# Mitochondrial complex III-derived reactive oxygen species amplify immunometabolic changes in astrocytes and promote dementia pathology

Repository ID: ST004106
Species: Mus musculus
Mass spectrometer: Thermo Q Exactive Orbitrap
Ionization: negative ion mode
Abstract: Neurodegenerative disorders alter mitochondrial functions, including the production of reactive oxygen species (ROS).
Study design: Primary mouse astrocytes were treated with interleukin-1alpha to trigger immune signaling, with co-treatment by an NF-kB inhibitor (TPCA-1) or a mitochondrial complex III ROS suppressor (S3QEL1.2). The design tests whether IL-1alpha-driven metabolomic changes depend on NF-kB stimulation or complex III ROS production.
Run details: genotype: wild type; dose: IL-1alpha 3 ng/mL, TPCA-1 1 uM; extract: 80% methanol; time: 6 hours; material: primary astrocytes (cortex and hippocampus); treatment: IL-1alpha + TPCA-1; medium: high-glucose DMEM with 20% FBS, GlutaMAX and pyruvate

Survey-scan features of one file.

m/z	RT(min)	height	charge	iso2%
215.033	9.01	1.0e7	1	31
89.024	9.01	9.9e6	-	-
155.002	9.01	6.1e5	-	-
88.004	9.01	4.8e5	-	-
135.045	9.07	5.6e5	-	-
124.991	9.11	6.5e5	1	5
126.905	9.11	6.2e5	-	-
189.040	9.15	1.4e6	1	-
369.120	9.24	5.8e5	1	-
155.002	9.26	6.3e5	-	-
157.036	9.28	3.2e6	1	-
181.072	9.37	1.5e7	1	1
217.048	9.37	4.2e6	1	33
371.136	9.37	1.8e6	1	3
244.067	9.37	1.0e6	1	-
370.140	9.37	4.7e5	-	-
155.002	9.39	6.9e5	-	-
155.002	9.52	7.0e5	-	-
369.120	9.57	1.1e6	1	3
161.045	9.59	2.4e6	-	-
141.017	9.65	5.7e6	1	-
130.087	9.65	1.3e6	-	-
87.009	9.65	1.0e6	-	-
122.025	9.65	5.1e5	-	-
321.067	9.65	4.9e5	1	11
178.973	9.65	4.3e5	-	-
215.033	9.67	4.2e7	1	33
242.051	9.67	5.6e6	1	2
101.024	9.67	4.1e6	-	-
71.014	9.67	2.2e6	-	-
547.168	9.67	1.7e6	1	-
124.040	9.67	9.1e5	-	-
116.072	9.69	1.2e6	-	-
277.033	9.69	1.1e6	1	2
359.119	9.75	1.1e6	1	-
116.072	9.75	1.1e6	-	-
105.019	9.75	1.1e6	-	-
128.010	9.75	1.0e6	-	-
398.119	9.75	1.0e6	1	-
130.062	9.75	6.4e5	-	-
